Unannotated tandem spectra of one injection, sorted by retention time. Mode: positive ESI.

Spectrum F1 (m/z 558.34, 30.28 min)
strong (>30%): 371.17 385.25 558.28
medium (5-30%): 372.22 386.24 542.41
weak (<5%): 347.20 387.21 502.25 528.45 529.36 543.28 556.33

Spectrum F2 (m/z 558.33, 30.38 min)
strong (>30%): 371.21 385.20 558.27
medium (5-30%): 372.21 386.31 528.28 542.40
weak (<5%): 347.14 529.28 543.37 556.39

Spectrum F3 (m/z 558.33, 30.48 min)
strong (>30%): 371.17 385.23 558.30
medium (5-30%): 372.18 386.21 528.42 542.34
weak (<5%): 347.12 543.39 556.40

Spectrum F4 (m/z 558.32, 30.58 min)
strong (>30%): 371.20 385.23 558.32
medium (5-30%): 372.20 386.20 542.36
weak (<5%): 213.98 502.19 528.36 529.36 540.27 543.36 556.48

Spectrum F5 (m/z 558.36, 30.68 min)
strong (>30%): 371.17 385.18 558.30
medium (5-30%): 372.19 386.22 528.26 542.25 543.28
weak (<5%): 214.02 347.13 529.30 540.31 544.36

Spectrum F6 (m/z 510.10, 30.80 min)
strong (>30%): 422.17 423.11
medium (5-30%): 205.05 216.99 269.05 269.97

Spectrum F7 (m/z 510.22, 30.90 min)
strong (>30%): 422.19 423.13
medium (5-30%): 204.95 217.06 269.02 269.98
weak (<5%): 165.04

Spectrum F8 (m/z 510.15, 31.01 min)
strong (>30%): 422.18 423.11
medium (5-30%): 164.99 217.02 269.01 269.98 285.07
weak (<5%): 205.01

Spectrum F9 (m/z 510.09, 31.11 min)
strong (>30%): 422.14 423.06
medium (5-30%): 205.08 217.09 268.99
weak (<5%): 164.99 270.01

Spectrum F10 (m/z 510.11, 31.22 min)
strong (>30%): 422.13 423.10
medium (5-30%): 216.97 269.02
weak (<5%): 164.98 205.00 270.01

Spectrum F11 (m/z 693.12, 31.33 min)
strong (>30%): 504.29 636.26 637.31 677.16
medium (5-30%): 214.18 290.92 317.12 344.57 345.22 346.34 347.14 348.18 361.06 479.14 480.14 482.17 519.18 535.41 608.01 629.03 635.52 660.29 663.31 676.05 678.18 693.14
weak (<5%): 520.35

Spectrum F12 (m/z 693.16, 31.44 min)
strong (>30%): 636.19 637.25 677.31 693.39
medium (5-30%): 213.97 264.96 306.21 330.91 344.68 347.10 348.10 371.03 388.41 418.93 503.32 504.32 519.44 613.22 635.18 663.50 678.15

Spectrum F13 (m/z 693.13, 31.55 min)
strong (>30%): 636.35 677.34 678.26 692.85
medium (5-30%): 289.03 331.82 346.03 346.88 371.12 386.44 392.02 519.36 657.74 661.52 664.35
weak (<5%): 345.02 498.99 663.51

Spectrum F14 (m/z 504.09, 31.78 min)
strong (>30%): 371.28 411.22 504.20
medium (5-30%): 173.86 331.20 372.29 412.20 448.27

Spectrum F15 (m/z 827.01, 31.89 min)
strong (>30%): 577.41 653.95 691.94 733.21 738.80 751.97 795.86 810.91
medium (5-30%): 307.21 331.41 332.22 372.10 423.12 431.45 456.06 464.89 480.21 487.80 532.34 628.01 638.21 639.22 659.94 707.20 730.78 747.27 769.18 778.35 783.75 791.07 792.99 797.21 808.23 809.18 812.03 826.96

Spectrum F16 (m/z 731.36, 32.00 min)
strong (>30%): 502.03 558.11 714.94 716.30
medium (5-30%): 387.23 497.41 564.18 565.22 604.54 669.42 674.60 675.22 698.45 712.76 731.31
weak (<5%): 370.69 532.91 559.06 574.19

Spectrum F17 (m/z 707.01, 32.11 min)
strong (>30%): 676.18 691.14 707.30
medium (5-30%): 265.05 330.13 330.87 331.89 346.95 371.07 384.85 403.24 435.52 450.24 482.46 502.31 525.09 533.42 539.31 542.45 543.50 546.13 559.70 562.78 579.38 595.18 619.98 650.31 660.77 661.92 677.46 692.68
weak (<5%): 359.22 418.70 492.03 540.09 583.97

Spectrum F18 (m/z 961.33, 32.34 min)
strong (>30%): 961.35
medium (5-30%): 659.19 660.18
weak (<5%): 606.41 683.14 705.34 706.45 763.29 788.29 793.10 799.18 823.25 879.98 897.04 910.28 915.36

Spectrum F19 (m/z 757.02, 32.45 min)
strong (>30%): 558.31
medium (5-30%): 387.21 544.27 557.28 583.98

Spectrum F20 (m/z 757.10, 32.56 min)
strong (>30%): 558.34
medium (5-30%): 385.12 387.26 544.32 557.60 583.77 739.27 757.27
weak (<5%): 584.43 590.17

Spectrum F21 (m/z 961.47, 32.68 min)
strong (>30%): 961.41
medium (5-30%): 659.24
weak (<5%): 655.31 660.18 683.12 703.50 705.17 706.24 789.31 793.31 800.37 875.60 943.44 945.31 946.30

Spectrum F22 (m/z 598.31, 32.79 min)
strong (>30%): 425.18 598.25
medium (5-30%): 213.94 239.97 385.08 540.18 542.24 556.22 568.17 583.13
weak (<5%): 194.11 198.13 199.36 208.20 222.27 224.14 224.98 237.20 252.16 365.78 410.24 411.22 471.45 528.39 555.06 580.21 581.52

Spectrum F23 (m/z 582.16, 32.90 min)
strong (>30%): 173.95 504.11 505.12 566.13 567.16 582.20
medium (5-30%): 174.91 331.08 332.17 369.32 370.33 409.13 414.89 449.80 537.11 540.50 564.73 580.33
weak (<5%): 379.05 525.19 526.17

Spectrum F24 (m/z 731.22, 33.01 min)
strong (>30%): 387.19 558.28 675.29 731.30
medium (5-30%): 353.17 385.27 401.31 425.13 516.03 518.24 520.09 533.99 557.24 598.47 607.35 713.36 715.78 716.40
weak (<5%): 338.53 501.91 544.37 673.33 687.32

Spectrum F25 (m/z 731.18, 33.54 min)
strong (>30%): 385.27 387.19 557.27 558.12 675.42 731.34
medium (5-30%): 353.62 357.22 372.29 386.26 401.10 518.26 565.28 608.96 616.56 674.42 683.06 714.07 715.22 716.25
weak (<5%): 371.18 384.23 388.19 520.31 547.95 673.33 711.95

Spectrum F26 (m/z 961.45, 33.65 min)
strong (>30%): 961.41
medium (5-30%): 659.24 660.24
weak (<5%): 573.89 705.17 706.06 799.39 800.41 823.34 832.96 897.19 915.49 924.83 931.56

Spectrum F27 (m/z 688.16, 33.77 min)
strong (>30%): 338.92 350.06
medium (5-30%): 282.95 399.96 512.22 516.12 537.93 569.26 632.29 669.90
weak (<5%): 264.95 673.21

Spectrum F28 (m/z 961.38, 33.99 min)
strong (>30%): 961.37
medium (5-30%): 659.19 945.32
weak (<5%): 575.32 576.40 597.03 660.23 683.47 705.10 706.08 722.99 765.26 787.02 793.30 866.80 875.42 885.53 908.39 909.29 926.59 930.09 942.20 943.38 944.33 946.43 947.29

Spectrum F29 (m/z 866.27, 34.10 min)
strong (>30%): 558.20 559.27 849.31 850.20 851.34 866.37
medium (5-30%): 306.16 307.21 318.05 329.90 346.02 347.22 348.09 355.23 386.83 504.04 518.31 519.02 521.04 529.30 544.32 545.20 676.56 677.74 690.88 691.88 693.20 699.58 706.90 720.72 767.82 790.29 835.21 836.26 847.33 848.11

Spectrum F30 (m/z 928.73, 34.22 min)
strong (>30%): 590.22 912.37 913.36 928.40
medium (5-30%): 338.98 591.26 739.33 756.29

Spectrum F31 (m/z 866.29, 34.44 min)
strong (>30%): 347.20 504.08 559.24 676.40 677.31 692.25 849.90 850.59 851.49 866.40
medium (5-30%): 331.26 345.22 371.02 378.21 385.30 386.22 402.89 418.35 496.96 518.16 518.95 536.19 558.23 691.25 693.25 698.05 706.45 729.64 741.25 771.80 801.85 807.65 809.46 810.19 847.88 857.88

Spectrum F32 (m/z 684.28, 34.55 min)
strong (>30%): 639.09
medium (5-30%): 356.84 414.93

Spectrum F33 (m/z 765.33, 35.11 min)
strong (>30%): 507.08 765.25
medium (5-30%): 467.13
weak (<5%): 356.33

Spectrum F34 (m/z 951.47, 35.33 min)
strong (>30%): 653.20 693.18 951.34
medium (5-30%): 467.16 507.12 654.19 694.25
weak (<5%): 468.08

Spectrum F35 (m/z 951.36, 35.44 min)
strong (>30%): 653.21 693.17 951.31
medium (5-30%): 467.13 507.12 654.24 694.25
weak (<5%): 508.11

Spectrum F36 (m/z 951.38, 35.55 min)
strong (>30%): 653.19 693.15 951.34
medium (5-30%): 467.10 507.11 654.23 694.18

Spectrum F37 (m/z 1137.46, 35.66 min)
strong (>30%): 1137.40
medium (5-30%): 653.21 693.28 839.23 879.29
weak (<5%): 467.20

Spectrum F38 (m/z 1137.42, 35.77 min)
strong (>30%): 1137.39
medium (5-30%): 653.22 693.23 839.24 879.26
weak (<5%): 467.07

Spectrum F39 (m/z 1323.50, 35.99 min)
strong (>30%): 1323.44
medium (5-30%): 839.26 879.28 1025.33 1065.40
weak (<5%): 653.23 693.22 880.28 1026.38 1064.79

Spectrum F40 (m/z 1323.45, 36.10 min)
strong (>30%): 1323.41
medium (5-30%): 839.31 879.28 1025.36 1065.23
weak (<5%): 653.22 693.19

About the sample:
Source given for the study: six distinct collections of cyanobacteria
MS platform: LCQ Classic
Preparation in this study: Cyanobacterial extracts fractionated into nine fractions by polarity; LC-MS/MS on an LCQ Classic.
Sample: fraction: B
Data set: Molecular networking as a dereplication strategy-Figure 3
